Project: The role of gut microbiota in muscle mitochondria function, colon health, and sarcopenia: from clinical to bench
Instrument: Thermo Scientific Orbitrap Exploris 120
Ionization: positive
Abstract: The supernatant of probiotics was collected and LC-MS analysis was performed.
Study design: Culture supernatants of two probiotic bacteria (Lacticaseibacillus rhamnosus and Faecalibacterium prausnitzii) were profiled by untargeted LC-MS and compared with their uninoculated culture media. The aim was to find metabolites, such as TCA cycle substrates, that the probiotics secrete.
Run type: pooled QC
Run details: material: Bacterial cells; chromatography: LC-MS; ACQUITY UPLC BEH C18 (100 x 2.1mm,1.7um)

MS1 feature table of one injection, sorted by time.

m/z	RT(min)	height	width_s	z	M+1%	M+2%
299.2	4.36	4.1e6	3	-	-	-
407.0	4.36	3.4e6	3	-	-	-
524.8	4.36	3.2e6	3	1	22	-
456.2	4.36	2.0e6	3	-	-	-
525.3	4.36	1.9e6	3	-	-	-
438.2	4.36	1.5e6	3	-	-	-
435.2	4.36	1.5e6	3	1	17	-
813.4	4.36	1.1e6	3	1	26	-
842.9	4.36	7.8e5	4	1	67	-
513.3	4.36	7.0e5	4	1	40	-
473.2	4.36	6.8e5	4	-	-	-
488.7	4.36	6.3e5	3	-	-	-
165.1	4.36	6.2e5	5	-	-	-
985.5	4.36	5.4e5	4	1	26	-
985.0	4.36	5.1e5	3	1	48	-
316.1	4.36	5.1e5	6	-	-	-
237.6	4.36	4.9e5	3	-	-	-
407.2	4.36	4.5e5	3	-	-	-
294.2	4.38	5.8e6	14	-	-	-
243.1	4.38	3.9e6	4	-	-	-
215.0	4.38	3.9e6	3	-	-	-
259.1	4.38	3.8e6	5	1	12	-
275.0	4.38	3.5e6	4	-	-	-
234.1	4.38	3.0e6	9	-	-	-
256.0	4.38	2.3e6	3	-	-	-
252.1	4.38	1.8e6	9	1	10	-
328.1	4.38	1.8e6	13	-	-	-
235.1	4.38	1.7e6	12	-	-	-
220.1	4.38	1.1e6	7	1	22	18
505.0	4.38	1.1e6	3	1	23	-
274.0	4.38	1.0e6	3	-	-	-
456.7	4.38	8.6e5	5	-	-	-
331.0	4.38	8.4e5	4	1	20	-
148.1	4.38	8.1e5	7	-	-	-
313.0	4.38	8.1e5	4	-	-	-
354.0	4.38	7.1e5	6	1	27	-
192.1	4.38	6.6e5	7	-	-	-
250.1	4.38	5.5e5	7	-	-	-
481.2	4.38	5.2e5	3	-	-	-
549.3	4.38	4.8e5	5	-	-	-
527.2	4.38	4.7e5	3	-	-	-
466.7	4.38	4.6e5	3	-	-	-
589.8	4.38	4.6e5	3	-	-	-
513.8	4.38	4.6e5	4	-	-	-
994.4	4.38	4.6e5	4	1	59	-
731.4	4.38	4.6e5	3	-	-	-
297.1	4.38	4.3e5	3	-	-	-
578.3	4.39	6.9e6	5	1	13	-
361.2	4.39	4.3e6	3	1	11	21
204.1	4.39	3.4e6	6	-	-	-
219.1	4.39	1.5e6	2	-	-	-
432.7	4.39	1.5e6	6	-	-	-
638.3	4.39	1.5e6	4	-	-	-
319.2	4.39	1.3e6	7	-	-	-
411.0	4.39	1.3e6	3	1	18	13
275.2	4.39	1.0e6	3	-	-	-
638.8	4.39	1.0e6	3	-	-	-
268.1	4.39	7.0e5	7	-	-	-
178.1	4.39	6.2e5	8	-	-	-
360.1	4.39	5.4e5	3	-	-	-
589.3	4.39	5.3e5	4	1	39	-
730.9	4.39	5.2e5	4	-	-	-
264.1	4.39	5.1e5	12	-	-	-
357.9	4.39	5.0e5	4	-	-	-
752.9	4.39	4.7e5	4	-	-	-
385.2	4.40	2.4e6	5	-	-	-
293.1	4.40	2.1e6	8	-	-	-
769.4	4.40	1.6e6	3	1	37	17
284.2	4.40	1.3e6	5	-	-	-
282.1	4.40	1.2e6	9	-	-	-
629.3	4.40	1.1e6	3	-	-	-
414.9	4.40	1.0e6	5	-	-	-
647.3	4.40	9.3e5	3	1	20	-
385.7	4.40	9.1e5	4	-	-	-
538.3	4.40	8.8e5	5	1	21	-
629.8	4.40	7.4e5	4	-	-	-
320.1	4.40	6.9e5	3	-	-	-
420.7	4.40	6.1e5	6	-	-	-
789.3	4.40	5.4e5	5	-	-	-
457.7	4.40	4.5e5	3	-	-	-
954.4	4.41	2.8e6	3	1	46	14
573.3	4.41	1.9e6	3	1	24	-
295.2	4.41	9.4e5	11	-	-	-
359.2	4.41	8.0e5	3	-	-	-
477.7	4.41	5.4e5	3	-	-	-
342.2	4.42	3.1e6	4	-	-	-
478.3	4.42	2.0e6	3	1	12	-
404.2	4.42	1.6e6	3	-	-	-
682.3	4.42	1.1e6	5	1	37	-
431.2	4.42	8.7e5	3	-	-	-
599.2	4.42	8.6e5	3	1	19	-
478.8	4.42	8.3e5	4	-	-	-
545.3	4.42	5.9e5	4	-	-	-
358.7	4.42	5.8e5	4	-	-	-
658.3	4.42	4.7e5	4	-	-	-
394.2	4.43	1.6e6	3	-	-	-
329.2	4.43	1.2e6	5	1	16	26
674.3	4.43	1.2e6	4	-	-	-
410.2	4.43	1.1e6	4	1	18	-
448.2	4.43	9.1e5	5	1	20	-
440.2	4.43	7.6e5	5	-	-	-
531.2	4.43	6.8e5	3	-	-	-
635.8	4.43	6.6e5	3	1	38	-
630.2	4.43	5.2e5	9	-	-	-
710.9	4.43	5.0e5	5	-	-	-
657.8	4.43	4.7e5	5	-	-	-
662.3	4.44	2.3e6	3	1	54	13
391.2	4.44	1.8e6	3	1	14	-
790.9	4.44	1.6e6	3	1	28	-
349.1	4.44	1.1e6	5	-	-	-
732.8	4.44	1.0e6	3	1	39	-
862.4	4.44	8.7e5	3	1	40	-
534.3	4.44	8.5e5	7	-	-	-
261.1	4.44	5.4e5	7	-	-	-
562.8	4.44	5.0e5	3	1	38	-
619.3	4.44	4.9e5	3	-	-	-
796.8	4.44	4.5e5	5	-	-	-
631.3	4.45	6.9e6	3	1	22	-
639.3	4.45	5.6e6	3	1	26	-
631.8	4.45	4.6e6	3	1	12	-
639.8	4.45	3.7e6	3	-	-	-
249.1	4.45	2.0e6	6	-	-	-
335.2	4.45	2.0e6	3	-	-	-
791.4	4.45	1.3e6	3	1	17	-
355.2	4.45	1.2e6	3	-	-	-
424.2	4.45	1.1e6	3	-	-	-
266.2	4.45	1.1e6	5	-	-	-
419.2	4.45	1.0e6	3	-	-	-
662.8	4.45	1.0e6	5	1	30	-
471.2	4.45	1.0e6	4	-	-	-
666.8	4.45	9.8e5	5	1	33	-
333.2	4.45	8.9e5	3	-	-	-
394.7	4.45	7.9e5	4	-	-	-
667.3	4.45	7.4e5	6	1	27	-
1097.5	4.45	7.3e5	3	1	43	-
733.3	4.45	6.8e5	3	-	-	-
702.3	4.45	6.4e5	4	1	39	-
843.4	4.45	5.6e5	3	-	-	-
471.7	4.45	5.4e5	4	-	-	-
767.4	4.45	5.4e5	3	-	-	-
776.4	4.45	5.3e5	3	-	-	-
595.3	4.45	5.0e5	3	-	-	-
756.9	4.45	4.8e5	5	1	36	-
596.8	4.45	4.8e5	4	-	-	-
940.4	4.45	4.6e5	3	-	-	-
775.9	4.45	4.4e5	3	-	-	-
355.7	4.45	4.4e5	3	-	-	-
939.9	4.45	4.4e5	3	-	-	-
767.9	4.45	4.3e5	3	-	-	-
147.1	4.45	4.3e5	5	-	-	-
839.4	4.46	1.3e6	4	-	-	-
646.3	4.46	1.2e6	3	-	-	-
646.8	4.46	8.5e5	3	-	-	-
605.8	4.46	5.0e5	4	-	-	-
594.3	4.46	5.0e5	4	-	-	-
249.6	4.46	5.0e5	7	-	-	-
534.8	4.46	4.8e5	7	-	-	-
377.1	4.48	5.5e6	3	1	14	-
277.1	4.48	2.1e6	3	-	-	-
522.2	4.48	2.0e6	5	-	-	-
610.3	4.48	1.5e6	4	1	26	-
427.1	4.48	1.5e6	3	-	-	-
838.9	4.48	1.3e6	5	1	56	-
523.2	4.48	1.3e6	3	-	-	-
735.4	4.48	1.1e6	5	1	49	-
610.8	4.48	9.4e5	4	-	-	-
439.2	4.48	7.6e5	4	-	-	-
847.9	4.48	7.5e5	5	-	-	-
756.4	4.48	5.7e5	6	1	49	-
425.1	4.48	5.2e5	4	-	-	-
265.1	4.48	5.2e5	5	-	-	-
706.3	4.48	4.8e5	3	-	-	-
537.3	4.48	4.8e5	3	-	-	-
710.3	4.48	4.7e5	3	-	-	-
277.7	4.49	3.0e6	5	-	-	-
602.3	4.49	2.7e6	3	1	22	11
586.3	4.49	1.5e6	4	1	19	-
205.1	4.49	1.2e6	3	-	-	-
508.2	4.49	1.1e6	3	-	-	-
619.8	4.49	9.9e5	3	1	22	-
278.2	4.49	8.2e5	5	-	-	-
293.6	4.49	8.1e5	3	-	-	-
225.0	4.49	6.8e5	3	-	-	-
735.9	4.49	6.5e5	5	-	-	-
488.2	4.49	5.7e5	4	-	-	-
620.3	4.49	5.2e5	4	-	-	-
682.8	4.49	4.9e5	5	1	29	-
628.3	4.50	3.4e6	3	1	27	-
550.8	4.50	1.4e6	5	-	-	-
402.2	4.50	1.3e6	4	-	-	-
422.7	4.50	9.7e5	4	-	-	-
654.2	4.50	9.3e5	3	-	-	-
585.8	4.50	7.8e5	4	-	-	-
670.1	4.50	7.4e5	3	-	-	-
420.2	4.50	6.7e5	4	-	-	-
405.2	4.50	6.2e5	3	-	-	-
527.8	4.50	6.0e5	5	-	-	-
402.7	4.50	5.8e5	4	-	-	-
466.2	4.50	4.9e5	7	1	36	-
617.8	4.50	4.7e5	3	-	-	-
315.2	4.50	4.6e5	8	-	-	-
764.4	4.51	3.0e6	3	1	41	-
764.9	4.51	2.5e6	3	-	-	-
521.8	4.51	1.9e6	3	1	37	-
712.3	4.51	1.6e6	3	-	-	-
798.9	4.51	1.4e6	3	1	35	-
366.2	4.51	1.2e6	3	-	-	-
846.9	4.51	1.0e6	4	-	-	-
712.8	4.51	9.1e5	4	-	-	-
618.3	4.51	8.9e5	3	-	-	-
75.0	4.51	7.4e5	3	-	-	-
855.9	4.51	6.1e5	3	-	-	-
564.3	4.51	6.0e5	4	-	-	-
830.4	4.51	5.7e5	5	-	-	-
697.3	4.51	4.9e5	4	1	31	-
273.1	4.51	4.5e5	9	-	-	-
414.1	4.51	4.5e5	3	-	-	-
390.2	4.52	6.4e6	5	-	-	-
550.3	4.52	3.1e6	3	1	32	-
390.7	4.52	2.5e6	5	-	-	-
588.3	4.52	1.5e6	3	1	27	-
574.3	4.52	1.5e6	3	-	-	-
396.2	4.52	1.4e6	3	-	-	-
444.2	4.52	1.3e6	4	1	22	-
803.4	4.52	1.0e6	4	1	32	-
799.4	4.52	9.6e5	3	-	-	-
847.3	4.52	9.2e5	7	-	-	-
233.1	4.52	8.3e5	9	-	-	-
674.8	4.52	7.2e5	3	-	-	-
361.7	4.52	6.0e5	6	-	-	-
629.8	4.52	5.3e5	3	-	-	-
648.3	4.52	5.2e5	5	-	-	-
777.4	4.52	4.8e5	3	1	36	-
347.2	4.52	4.6e5	5	-	-	-
559.3	4.52	4.5e5	3	-	-	-
446.2	4.52	4.5e5	5	-	-	-
437.2	4.52	4.4e5	4	-	-	-
549.8	4.53	5.1e6	3	-	-	-
624.3	4.53	1.8e6	4	1	29	14
279.1	4.53	1.1e6	5	-	-	-
524.3	4.53	6.4e5	4	-	-	-
626.8	4.53	6.3e5	5	-	-	-
524.8	4.53	4.6e5	3	-	-	-
391.7	4.54	3.4e6	3	-	-	-
728.3	4.54	1.7e6	3	1	44	13
728.8	4.54	1.4e6	4	1	17	-
781.4	4.54	1.3e6	3	1	43	-
816.4	4.54	7.5e5	7	-	-	-
743.4	4.54	7.4e5	3	1	50	-
465.2	4.54	5.4e5	7	-	-	-
627.3	4.54	5.4e5	4	-	-	-
941.5	4.54	5.2e5	4	-	-	-
743.9	4.54	4.7e5	5	-	-	-
244.2	4.55	6.4e6	5	1	12	-
658.8	4.55	2.5e6	3	1	27	-
542.3	4.55	1.9e6	3	1	30	7
659.3	4.55	1.5e6	4	1	19	-
759.9	4.55	1.4e6	3	1	33	-
438.7	4.55	1.2e6	5	-	-	-
542.2	4.55	1.2e6	3	1	49	12
406.2	4.55	1.0e6	3	-	-	-
622.2	4.55	9.7e5	4	-	-	-
668.8	4.55	9.6e5	3	-	-	-
493.2	4.55	9.3e5	4	1	23	-
760.4	4.55	8.3e5	3	-	-	-
975.3	4.55	6.9e5	3	-	-	-
700.8	4.55	4.7e5	3	-	-	-
523.8	4.55	4.6e5	3	-	-	-
816.9	4.55	4.4e5	7	-	-	-
573.3	4.55	4.4e5	4	-	-	-
499.7	4.56	1.5e6	4	-	-	-
638.3	4.56	1.3e6	3	-	-	-
526.3	4.56	1.1e6	5	-	-	-
423.2	4.56	8.7e5	3	-	-	-
290.1	4.56	8.4e5	3	-	-	-
638.8	4.56	8.4e5	3	-	-	-
424.1	4.56	8.4e5	4	-	-	-
301.2	4.56	7.9e5	6	-	-	-
591.3	4.56	7.5e5	5	1	27	-
500.2	4.56	6.4e5	4	-	-	-
591.8	4.56	5.9e5	3	-	-	-
790.4	4.56	5.7e5	3	-	-	-
476.7	4.56	4.8e5	3	-	-	-
718.3	4.56	4.5e5	5	-	-	-
602.8	4.56	4.3e5	3	1	36	-
533.3	4.58	6.2e6	4	1	8	-
634.3	4.58	3.9e6	3	1	28	-
634.8	4.58	2.8e6	3	-	-	-
476.2	4.58	1.5e6	3	1	30	-
613.8	4.58	1.4e6	3	1	30	-
570.3	4.58	9.5e5	3	1	37	-
614.3	4.58	9.4e5	4	1	39	-
711.3	4.58	9.2e5	3	-	-	-
831.4	4.58	9.1e5	3	1	66	-
335.2	4.58	6.1e5	3	-	-	-
416.2	4.58	5.3e5	2	-	-	-
783.4	4.59	3.5e6	3	1	38	13
392.2	4.59	3.1e6	3	-	-	-
498.7	4.59	2.1e6	3	-	-	-
630.8	4.59	1.1e6	3	-	-	-
392.7	4.59	1.0e6	4	-	-	-
499.2	4.59	1.0e6	3	-	-	-
316.2	4.59	9.8e5	7	-	-	-
306.2	4.59	8.5e5	4	-	-	-
436.7	4.59	7.0e5	3	-	-	-
977.4	4.59	5.6e5	3	1	43	-
558.8	4.59	5.5e5	5	-	-	-
753.3	4.59	5.3e5	4	1	68	-
979.4	4.59	5.0e5	3	-	-	-
978.9	4.59	4.4e5	3	1	47	-
426.7	4.60	6.6e6	3	1	13	-
184.1	4.60	5.8e6	7	-	-	-
903.4	4.60	4.3e6	3	1	53	9
427.2	4.60	3.1e6	3	-	-	-
532.3	4.60	2.6e6	3	-	-	-
849.3	4.60	1.7e6	3	1	44	-
436.2	4.60	1.7e6	3	-	-	-
314.7	4.60	1.4e6	3	-	-	-
507.0	4.60	1.2e6	4	-	-	-
669.3	4.60	1.1e6	3	1	32	-
215.0	4.60	9.9e5	5	-	-	-
505.2	4.60	8.8e5	3	-	-	-
852.4	4.60	8.6e5	3	1	38	-
914.9	4.60	7.7e5	3	-	-	-
447.0	4.60	7.5e5	4	-	-	-
489.2	4.60	7.4e5	3	-	-	-
669.8	4.60	6.9e5	3	-	-	-
806.4	4.60	6.0e5	3	1	48	-
448.2	4.60	5.8e5	3	1	25	-
547.8	4.60	5.5e5	3	-	-	-
890.3	4.60	5.4e5	3	1	50	-
605.0	4.60	4.8e5	3	-	-	-
548.3	4.60	4.4e5	3	-	-	-
903.9	4.61	4.0e6	3	1	23	-
472.2	4.61	1.2e6	3	-	-	-
472.7	4.61	7.8e5	3	-	-	-
914.4	4.61	7.5e5	3	-	-	-
140.0	4.61	6.0e5	5	-	-	-
505.7	4.61	5.9e5	3	-	-	-
315.7	4.61	5.5e5	4	-	-	-
836.9	4.61	5.3e5	4	-	-	-
431.0	4.61	5.3e5	3	-	-	-
869.9	4.61	4.8e5	3	-	-	-
419.2	4.62	3.6e6	4	-	-	-
522.2	4.62	3.1e6	3	1	23	-
731.8	4.62	9.0e5	3	-	-	-
742.9	4.62	8.8e5	3	-	-	-
646.3	4.62	8.0e5	3	-	-	-
785.8	4.62	7.9e5	3	1	37	-
786.3	4.62	6.7e5	3	-	-	-
704.3	4.62	5.0e5	3	1	55	-
527.2	4.62	4.9e5	3	-	-	-
836.4	4.62	4.6e5	4	-	-	-
911.4	4.63	4.2e6	3	1	54	-
911.9	4.63	4.2e6	3	1	27	-
266.2	4.63	3.1e6	5	1	12	-
451.7	4.63	2.0e6	3	-	-	-
919.9	4.63	1.8e6	3	1	49	-
920.4	4.63	1.7e6	3	1	23	-
675.3	4.63	1.6e6	5	1	39	-
623.2	4.63	1.5e6	3	-	-	-
840.9	4.63	1.4e6	3	-	-	-
675.8	4.63	1.3e6	3	1	22	-
922.4	4.63	1.1e6	3	1	28	-
841.4	4.63	1.0e6	3	-	-	-
718.8	4.63	1.0e6	3	1	33	-
452.2	4.63	1.0e6	3	-	-	-
922.9	4.63	9.5e5	3	-	-	-
732.3	4.63	7.6e5	3	-	-	-
471.2	4.63	6.5e5	11	-	-	-
719.3	4.63	6.1e5	3	-	-	-
817.4	4.63	6.0e5	3	-	-	-
837.4	4.63	5.9e5	3	-	-	-
817.9	4.63	5.5e5	3	-	-	-
942.8	4.63	4.7e5	3	1	65	-
396.2	4.64	1.2e6	3	-	-	-
507.7	4.64	1.1e6	3	1	45	-
684.3	4.64	8.7e5	3	-	-	-
750.3	4.64	6.2e5	4	-	-	-
943.1	4.64	6.0e5	2	-	-	-
396.7	4.64	5.3e5	3	-	-	-
335.2	4.64	5.2e5	4	-	-	-
943.5	4.64	4.8e5	4	-	-	-
473.7	4.64	4.5e5	4	-	-	-
657.3	4.65	1.8e6	3	1	37	-
683.8	4.65	1.4e6	3	1	30	-
473.2	4.65	1.3e6	3	-	-	-
333.2	4.65	1.2e6	4	1	19	-
1018.9	4.65	8.8e5	3	1	60	-
1019.4	4.65	8.8e5	3	-	-	-
848.4	4.65	4.8e5	3	-	-	-
303.2	4.66	1.7e6	4	1	13	-
750.9	4.66	1.6e6	3	1	32	-
878.9	4.66	1.5e6	3	1	58	-
879.4	4.66	1.3e6	3	-	-	-
751.4	4.66	1.1e6	3	-	-	-
508.3	4.66	7.4e5	3	1	24	-
847.9	4.66	5.4e5	3	1	67	-
1108.5	4.66	5.3e5	3	-	-	-
613.3	4.66	4.5e5	3	-	-	-
